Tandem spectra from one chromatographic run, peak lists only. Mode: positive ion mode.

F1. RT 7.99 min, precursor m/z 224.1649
224.1650:100 206.1544:70 164.1072:23 178.1228:5 152.1073:4 163.0994:4 150.0916:3 136.0759:2

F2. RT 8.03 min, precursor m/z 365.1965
347.1858:100 365.1961:83 301.1798:49 329.1747:37 273.1852:36 121.1013:34 319.1910:34 217.1231:33 147.1171:30 119.0857:29 109.0649:29 133.1012:29 269.1537:29 95.0855:28

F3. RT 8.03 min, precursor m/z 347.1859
347.1854:100 291.1230:38 329.1750:27 301.1796:17 283.1691:16 269.1544:14 129.0182:13 125.0597:12 157.1015:12 205.1225:11 227.1438:11 119.0855:11 147.1172:11 213.1281:11

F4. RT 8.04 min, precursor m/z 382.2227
347.1860:100 365.1969:52 301.1796:26 273.1849:20 319.1902:20 291.1955:19 147.1170:9 195.1382:9 139.0756:9 283.1689:9 125.0599:8 217.1227:8 255.1746:7 161.1326:7

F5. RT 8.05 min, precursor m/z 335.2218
317.2111:100 305.2110:56 335.2217:51 299.2002:47 243.1382:43 173.1327:38 219.1382:33 205.1226:31 95.0856:27 217.1228:26 171.1170:23 159.1170:22 81.0701:19 199.1483:19

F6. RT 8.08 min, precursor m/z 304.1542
223.1122:100 287.1278:74 147.0442:41 241.1227:39 269.1173:22 149.0599:12 304.1558:5 208.0885:4 207.1171:3 255.1228:3

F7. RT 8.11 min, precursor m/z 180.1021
180.1021:100 152.0708:86 137.0473:28 165.0787:24 120.0445:6 97.9915:4 116.0019:3

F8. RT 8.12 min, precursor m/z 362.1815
155.0704:100 345.1554:19 87.0443:15 259.1177:14 261.0677:11 241.1068:11 173.0811:8 143.0708:5 317.1312:3

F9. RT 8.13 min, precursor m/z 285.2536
198.1491:100 170.1542:58 88.1122:13 197.1650:5 85.0650:4

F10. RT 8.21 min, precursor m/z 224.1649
224.1649:100 206.1543:74 164.1071:24 138.0915:6 178.1226:5 152.1071:4 163.0993:4 150.0915:3

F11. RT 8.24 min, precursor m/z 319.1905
319.1902:100 301.1797:66 145.1016:32 283.1693:22 163.1119:22 171.1170:19 273.1853:19 157.1014:19 93.0700:18 119.0854:18 133.1011:16 241.1223:16 199.1117:16 107.0855:16

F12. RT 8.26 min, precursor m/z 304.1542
223.1124:100 287.1278:83 147.0443:48 149.0600:42 241.1226:42 269.1173:18 207.1173:6 304.1556:6 135.0806:5 208.0887:5 237.1489:4 173.0600:3 195.1021:3

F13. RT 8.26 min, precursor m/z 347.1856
347.1844:100 329.1746:39 269.1541:24 283.1692:21 287.1643:21 119.0856:20 171.1174:20 301.1800:19 129.0183:18 107.0858:18 93.0700:18 157.1011:17 81.0702:16 145.1017:16

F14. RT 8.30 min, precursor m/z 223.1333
107.0857:100 223.1333:92 163.1120:88 181.1225:54 125.0963:49 121.1013:47 145.1014:41 191.1071:40 97.0286:37 119.0858:33 135.1169:33 83.0858:31 205.1225:30 95.0857:30

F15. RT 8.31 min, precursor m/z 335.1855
335.1848:100 317.1752:56 257.1542:38 119.0856:36 303.1587:34 317.2119:33 105.0700:33 159.1171:32 133.1015:32 243.1380:32 107.0855:32 271.1693:32 121.1013:31 197.1324:31

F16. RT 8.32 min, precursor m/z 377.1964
377.1957:100 115.0755:88 129.0184:77 143.0340:56 359.1861:38 185.0813:36 107.0857:25 119.0858:22 299.1637:19 173.0963:18 345.1698:18 95.0857:18 133.1014:17 109.0650:16

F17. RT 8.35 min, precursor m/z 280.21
280.2060:100 220.0608:24 145.0844:17 144.0810:14 219.0573:12 202.0500:3 263.1259:1 201.0466:1 245.1541:1 239.1470:1

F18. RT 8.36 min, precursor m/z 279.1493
219.0572:100 144.0809:46 201.0463:14

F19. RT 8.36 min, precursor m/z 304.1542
147.0442:100 287.1277:70 241.1225:58 223.1121:53 269.1172:26 149.0599:10 173.0599:5 304.1547:4

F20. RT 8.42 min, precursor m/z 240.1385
105.0700:100 122.0965:64 240.1393:24 91.0543:21 141.0909:4

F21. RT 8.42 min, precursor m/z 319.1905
319.1902:100 301.1797:71 163.1118:38 145.1012:35 283.1692:29 95.0856:23 171.1168:20 259.1688:20 93.0700:20 119.0856:18 301.1437:17 107.0857:17 175.1121:16 121.1013:16

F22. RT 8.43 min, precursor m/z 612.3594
99.0442:100 89.0598:29 133.0861:15 313.1641:10 81.0701:6 177.1120:5 143.0704:4 99.0806:4 87.0441:4

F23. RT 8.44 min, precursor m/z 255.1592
195.1382:100 109.1013:17 139.0755:13 149.1327:11 151.1483:11 255.1594:9 167.1432:9 137.0963:7 95.0856:5 125.0962:5 135.0806:4 193.1589:4 191.1432:4 111.0805:3

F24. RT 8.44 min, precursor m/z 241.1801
241.1802:100 95.0856:16 223.1694:11 109.1014:8 107.0857:6 81.0701:6 121.1013:5 151.1483:4 97.1014:4 161.1329:4 85.0649:3 163.1122:3 142.0944:3 93.0700:3

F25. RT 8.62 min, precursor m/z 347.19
347.1851:100 159.1171:28 121.1013:24 329.1750:23 229.1227:22 205.1227:18 201.1279:18 269.1540:16 221.1537:16 247.1331:15 287.1641:15 133.1013:14 145.1012:14 135.0807:14

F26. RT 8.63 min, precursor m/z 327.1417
327.1409:100 171.0656:8 217.1225:7 95.0856:7 109.0650:6 123.0804:6 121.1009:6 81.0698:5 107.0854:5 105.0697:5 125.0964:5 147.1165:5 133.1011:5 109.1010:5

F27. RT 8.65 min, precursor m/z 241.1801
209.1539:100 241.1802:21 153.0912:11 129.0911:5 95.0856:3 85.0649:3

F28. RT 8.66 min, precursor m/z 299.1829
299.1831:100 119.0855:3 95.0857:3 135.0803:2 109.1015:2 105.0704:2 133.1005:2 175.1115:2 171.1167:2 107.0857:2 217.1227:2 147.1171:2 157.1016:2 249.1488:2

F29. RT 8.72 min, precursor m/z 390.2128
173.0812:100 373.1867:83 155.0705:41 111.0442:22 129.0549:12 101.0598:8 227.1278:6 83.0494:5 133.1013:5 245.1379:5 249.1126:4 183.1017:4 107.0856:4 217.0869:3

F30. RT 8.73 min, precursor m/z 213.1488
127.0755:100 195.1382:51 213.1474:17 139.0755:14 83.0857:6 81.0702:5 171.1380:5 109.0649:5 111.0806:4 121.1014:4 153.1275:4 88.0759:3 93.0700:3 99.0807:3

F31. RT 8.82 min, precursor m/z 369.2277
207.1019:100 177.1277:79 121.0650:62 87.0443:56 163.0756:18 263.1647:15 369.2262:13 205.1224:7 191.1071:5 89.0598:4 161.0963:4 219.1381:4 133.0859:4 123.0804:3

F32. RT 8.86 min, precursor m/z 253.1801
127.0755:100 95.0493:87 121.1013:10 221.1539:6 119.0857:6 85.0650:6 145.1014:6 203.1434:5 185.1328:5 161.1327:4 107.0857:4 133.1014:4 81.0702:3 163.1120:3

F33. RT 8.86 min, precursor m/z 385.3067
115.0868:100 340.2000:13 367.2980:9 116.0708:8 107.0856:6 349.2866:6 257.1539:6 81.0701:6 95.0857:6 135.0808:5 109.1012:5 109.0647:5 133.1001:5 121.1014:5

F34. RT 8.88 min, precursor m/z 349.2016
349.2008:100 331.1902:52 257.1543:46 313.1797:35 285.1849:35 271.1710:33 133.1013:29 107.0857:28 121.1015:28 229.1231:28 95.0857:28 185.1330:27 145.1011:27 173.0966:26

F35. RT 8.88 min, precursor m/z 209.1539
107.0857:100 95.0857:77 133.1013:74 173.1328:48 105.0701:35 151.1120:34 81.0701:33 131.0857:30 209.1537:29 191.1434:28 97.0650:21 85.0650:20 121.1013:18 93.0701:17

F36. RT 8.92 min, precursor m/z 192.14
119.0493:100 192.1384:83 130.0101:55 121.0047:34 151.0284:12 139.0153:6 100.0758:6 144.0241:6 149.0237:5 153.0258:5 150.0269:3

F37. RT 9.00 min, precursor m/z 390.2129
187.0967:100 373.1863:92 111.0442:53 129.0547:21 169.0862:18 101.0598:17 227.1281:13 83.0493:9 245.1384:8 147.0653:5

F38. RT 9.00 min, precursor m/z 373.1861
187.0966:100 111.0442:72 373.1880:33 129.0547:30 101.0598:26 169.0861:18 83.0493:16 227.1277:10 147.0652:8 245.1384:6 115.0867:6 95.0856:4 123.0806:3 141.0911:3

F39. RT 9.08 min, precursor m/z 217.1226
161.0600:100 217.1229:51 77.0058:13 97.1013:13 83.0858:9 157.1015:7 111.1170:7 91.0213:7 171.1171:6 85.1015:6 135.0806:6 143.0860:6 199.1116:5 105.0371:5

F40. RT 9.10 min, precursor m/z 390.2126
373.1863:100 187.0967:93 111.0442:42 129.0547:17 169.0862:16 101.0599:13 227.1282:13 245.1385:8 83.0494:7 147.0654:4

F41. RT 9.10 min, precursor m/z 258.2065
226.1806:100 180.1749:22 163.1484:20 181.1589:10 81.0701:9 173.1327:8 95.0857:8 107.0857:7 83.0858:7 121.1013:6 208.1698:5 97.1013:5 198.1855:4 93.0700:4

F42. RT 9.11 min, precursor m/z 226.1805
226.1806:100 180.1749:62 163.1484:36 81.0701:23 162.0076:21 83.0857:20 84.9599:20 95.0857:19 107.0856:19 97.1013:16 121.1012:15 181.1592:11 198.1853:10 143.9968:10

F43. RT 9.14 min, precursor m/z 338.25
171.1382:100 282.1571:21 338.2484:7 281.1545:4 297.1854:3

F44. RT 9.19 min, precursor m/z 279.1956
247.1695:100 279.1942:90 145.1013:42 159.1172:37 201.1639:29 191.1068:21 205.1225:20 149.0237:19 119.0856:18 109.1014:17 219.1382:17 107.0859:17 81.0701:15 187.1116:15

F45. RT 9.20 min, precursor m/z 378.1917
137.0600:100 163.0757:44 181.0862:18 378.1927:16 109.0286:16 225.1124:14 109.0651:13 135.0442:12 201.1122:10 361.1653:8 129.0184:8 130.0867:5 107.0494:5 185.0813:5

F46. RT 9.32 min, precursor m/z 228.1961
95.0855:100 109.1011:63 175.1481:61 81.0700:41 83.0856:33 97.1011:26 193.1586:24 133.1011:22 119.0855:18 93.0699:12 147.1167:11 151.1481:10 111.0804:10 228.1957:9

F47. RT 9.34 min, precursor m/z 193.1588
193.1590:100 175.1484:96 95.0856:46 133.1013:43 119.0857:34 81.0702:27 147.1171:26 109.1014:25 93.0700:23 107.0857:21 149.1328:17 105.0700:17 135.1171:16 120.0526:15

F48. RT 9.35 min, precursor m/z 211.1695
95.0856:100 175.1483:71 109.1013:58 81.0701:49 133.1013:36 119.0857:35 83.0857:34 211.1696:32 193.1589:27 97.1012:25 93.0700:23 107.0857:20 147.1171:19 105.0700:17

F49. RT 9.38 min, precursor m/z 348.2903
348.2906:100 85.1014:21 118.0863:20 222.1493:10 88.0758:8 162.1127:7 135.0806:5 100.0757:4 261.2214:4 144.1021:3 330.3001:2 127.1483:2 331.1895:1 102.0914:1

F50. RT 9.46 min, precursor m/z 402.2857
286.2013:100 402.2853:31 230.1391:10 172.1334:9

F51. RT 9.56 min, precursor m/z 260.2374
129.0184:100 260.2374:93 130.0218:62 186.0844:10 185.0811:5

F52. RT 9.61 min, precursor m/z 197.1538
197.1539:100 123.0806:16 95.0857:12 127.0756:11 109.1014:7 151.1484:7 81.0701:6 141.0912:6 109.0649:5 83.0858:5 97.1014:5 179.1069:4 137.0961:3 83.0495:2

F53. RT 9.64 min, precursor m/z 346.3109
346.3109:100 233.1903:19 114.1279:13 177.1276:9 121.0649:4 114.0915:2 328.2994:2 91.0543:1 135.0804:1 126.1279:1 135.1167:1 83.0857:1 199.1327:1 163.1121:1

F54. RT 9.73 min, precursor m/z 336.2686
129.0181:100 185.0806:78 143.0337:37 336.2681:28 217.1070:15 157.0131:5 259.1536:5 101.0232:5 139.0024:4

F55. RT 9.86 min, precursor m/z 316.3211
106.0863:100 88.0758:51 85.1013:9 203.1802:9 298.3100:6 109.1014:5 111.0804:4

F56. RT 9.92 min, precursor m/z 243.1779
243.1776:100 95.0856:14 109.1013:11 81.0701:11 123.1169:8 97.1013:7 77.0059:6 83.0858:5 111.1170:5 137.1325:4 193.1954:4 119.0527:3 133.0683:3 91.0213:2

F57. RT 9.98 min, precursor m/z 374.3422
374.3418:100 85.1013:12 114.1278:11 135.0805:3 166.1228:2 126.1278:2 261.2214:2 248.2009:2 292.2633:2 127.1482:1 191.1429:1 83.0857:1

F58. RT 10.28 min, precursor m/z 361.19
129.0183:100 185.0811:70 143.0340:58 157.0134:36 171.0290:33 139.0027:28 217.1073:14 101.0234:8 119.0340:8 95.0857:7 109.1013:7 153.0184:7 81.0702:6 259.1542:5

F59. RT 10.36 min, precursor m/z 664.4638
89.0598:100 133.0860:69 277.2159:40 233.1903:30 87.0442:24 121.0649:22 177.1126:22 165.0909:13 647.4365:12 147.0806:12 131.0702:10 321.2405:7 209.1174:7 191.1067:7

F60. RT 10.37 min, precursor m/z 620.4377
89.0599:100 133.0861:75 277.2162:47 233.1903:35 121.0649:26 177.1126:22 165.0912:20 603.4117:18 87.0442:18 147.0806:16 321.2425:11 491.2858:10 620.4380:9 131.0705:7

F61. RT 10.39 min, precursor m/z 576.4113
270.3157:100 89.0599:98 133.0861:79 277.2163:54 233.1904:35 121.0649:34 559.3853:26 165.0913:25 177.1126:25 447.2595:16 147.0806:15 87.0443:15 271.3188:14 321.2425:12

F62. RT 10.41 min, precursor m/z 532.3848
89.0599:100 133.0860:76 277.2162:45 121.0649:43 403.2332:39 515.3583:36 165.0912:36 233.1903:35 177.1125:24 147.0806:17 209.1174:15 321.2419:14 87.0442:11 93.0700:7

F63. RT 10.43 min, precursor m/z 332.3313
332.3311:100 91.0543:41 240.2687:24

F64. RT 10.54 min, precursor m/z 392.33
392.3314:100 129.0182:13 185.0809:12 259.1540:3 157.0133:1

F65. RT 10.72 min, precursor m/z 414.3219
271.1541:100 121.0649:68 89.0598:48 165.0912:44 133.0860:26 85.1013:20 209.1173:13 93.0699:9 397.2952:8 247.2059:7 291.2319:7 147.0805:6 177.1125:6 183.1018:5

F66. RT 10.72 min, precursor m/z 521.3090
521.3088:100 299.0615:17 225.0432:14 223.0640:12 227.0225:2 503.1421:2 281.0507:1 155.0318:1 199.0577:1 283.0307:1 111.0054:1 183.0627:1 167.0556:1 409.1838:1

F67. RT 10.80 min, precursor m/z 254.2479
254.2478:100 83.0857:60 97.1013:51 219.2111:47 237.2215:35 135.1169:31 81.0701:30 95.0856:26 149.1326:24 121.1012:24 114.0914:19 100.0757:19 109.1013:19 107.0856:17

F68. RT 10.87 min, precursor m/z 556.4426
89.0598:100 133.0861:57 177.1124:19 85.1013:17 539.4158:10 117.0911:9 418.9950:8 257.2477:8 489.0557:6 371.2280:6 87.0443:5 301.2741:5 227.2006:4 221.1382:4

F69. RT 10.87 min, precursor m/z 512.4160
89.0598:100 133.0860:59 177.1123:19 85.1013:17 495.3894:13 327.2014:9 257.2476:8 117.0911:5 301.2734:5 97.1013:5 87.0442:4 447.3470:4 213.2214:3 221.1386:3

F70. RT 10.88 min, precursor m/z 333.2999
89.0598:100 85.1013:60 151.0965:56 133.0860:20 283.2417:17 107.0704:5 187.1480:5 135.1167:4 159.1167:4 173.1324:4 95.0855:4 119.0855:4 147.1169:4 133.1009:4

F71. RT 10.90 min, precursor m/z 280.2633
95.0856:100 263.2369:94 81.0701:90 245.2265:69 109.1013:69 280.2633:62 83.0857:58 97.1012:44 123.1169:36 121.1013:31 133.1012:30 147.1169:27 135.1169:26 107.0857:24

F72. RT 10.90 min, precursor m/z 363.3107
89.0598:100 133.0860:36 195.1228:19 85.1013:18 107.0703:6 177.1124:6 151.0966:6 363.3097:4

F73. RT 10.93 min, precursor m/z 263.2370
263.2370:100 95.0856:82 81.0701:70 109.1013:53 245.2265:27 123.1170:25 121.1013:15 93.0700:14 107.0856:13 137.1327:13 133.1014:12 135.1169:12 149.1327:11 163.1484:10

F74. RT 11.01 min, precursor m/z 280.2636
263.2369:100 95.0856:99 81.0701:85 245.2265:75 280.2628:74 109.1013:72 83.0857:53 97.1012:40 123.1169:34 133.1012:33 121.1012:30 147.1169:26 135.1169:24 149.1326:24

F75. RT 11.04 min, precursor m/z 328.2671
263.2369:100 328.2630:94 95.0856:88 287.2402:85 245.2265:81 280.2635:70 81.0701:65 109.1012:60 83.0857:45 133.1012:37 97.1013:36 123.1169:36 161.1329:32 121.1012:27

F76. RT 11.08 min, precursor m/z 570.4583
89.0598:100 133.0860:58 227.2006:25 177.1124:19 85.1013:15 237.0794:13 299.0617:9 371.2274:8 223.0645:7 553.4314:6 271.2635:5 225.0434:5 87.0439:4 117.0914:4

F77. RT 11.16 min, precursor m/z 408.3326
117.0547:100 223.1179:15 89.0598:15 85.1013:7 163.0966:6 87.0442:4 257.2472:4 161.0810:3

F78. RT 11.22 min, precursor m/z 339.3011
339.3023:100 321.2902:96 304.2634:43 95.0856:33 109.1013:27 81.0701:24 305.2474:22 197.1650:21 123.1169:19 121.1013:18 83.0857:15 322.2738:15 135.1167:13 107.0857:13

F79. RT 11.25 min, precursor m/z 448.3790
166.1228:100 85.0650:76 149.0962:63 148.1124:30 93.0699:24 133.1013:22 167.1068:22 107.0856:22 131.0856:19 151.1117:15 108.0808:13 95.0857:12 81.0701:11 121.1014:11

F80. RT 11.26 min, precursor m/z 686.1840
299.0614:100 355.0704:94 225.0433:43 223.0641:40 285.0101:35 91.0575:29 297.0460:21 359.0299:17 429.0894:16 353.0731:14 371.1007:13 297.0833:12 373.0800:11 281.0511:11

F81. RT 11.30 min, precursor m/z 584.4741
89.0598:100 133.0860:57 177.1123:19 85.1013:17 567.4455:9 285.2783:6 97.1014:6 87.0441:6 117.0909:6 371.2281:5 111.1171:4 83.0858:4 447.3482:4 584.4741:3

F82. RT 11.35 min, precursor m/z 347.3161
89.0598:100 151.0966:32 133.0860:18 85.1014:17 107.0703:7

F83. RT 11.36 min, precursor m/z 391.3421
89.0598:100 133.0861:41 195.1229:23 85.1014:17 350.2606:13 81.0699:8 177.1122:8 151.0962:4 107.0704:4 149.0234:3

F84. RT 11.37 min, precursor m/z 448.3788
85.0650:100 166.1229:66 149.0963:49 148.1123:21 121.1013:16 107.0856:16 167.1069:15 131.0856:13 125.0964:9 108.0811:9 95.0856:9 84.0808:8 93.0701:8 123.0806:7

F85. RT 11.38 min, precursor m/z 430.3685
93.0700:100 133.1013:79 151.1119:56 168.1384:31 430.3694:27 110.0965:16 150.1281:12 81.0701:11 105.0701:8 95.0856:8 263.2375:7 91.0540:6 109.1014:6 107.0856:6

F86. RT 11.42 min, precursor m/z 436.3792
172.1333:100 154.1228:91 109.1013:17 137.0962:5 418.3680:4 119.0856:3 95.0856:3

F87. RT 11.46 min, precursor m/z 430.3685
93.0700:100 133.1012:93 430.3688:81 151.1119:70 168.1384:56 110.0965:21 81.0701:13 150.1278:12 95.0855:9 105.0698:9 91.0541:8 107.0855:7 263.2367:7 109.1011:7

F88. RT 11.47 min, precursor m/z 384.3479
338.3416:100 321.3151:34 83.0856:32 303.3044:28 97.1013:26 81.0701:22 135.1169:20 95.0857:18 109.1014:15 111.1171:13 114.0917:13 149.1333:12 121.1014:11 100.0759:10

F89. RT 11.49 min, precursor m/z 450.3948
133.1013:100 93.0699:92 151.1119:72 169.1223:21 107.0855:21 123.1169:14 91.0542:13 105.0701:11 168.1386:8 111.0806:8 109.1012:8 81.0699:7 282.2794:6 283.2624:4

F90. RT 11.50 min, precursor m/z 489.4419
210.1853:100 227.2121:18 489.4371:12

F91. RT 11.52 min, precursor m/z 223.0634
223.0643:100 107.0861:7 121.1018:5 158.9732:5 102.0566:5 181.8654:4 127.9551:4 93.9248:4

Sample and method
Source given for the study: environmental samples
Acquired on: Q Exactive
Sample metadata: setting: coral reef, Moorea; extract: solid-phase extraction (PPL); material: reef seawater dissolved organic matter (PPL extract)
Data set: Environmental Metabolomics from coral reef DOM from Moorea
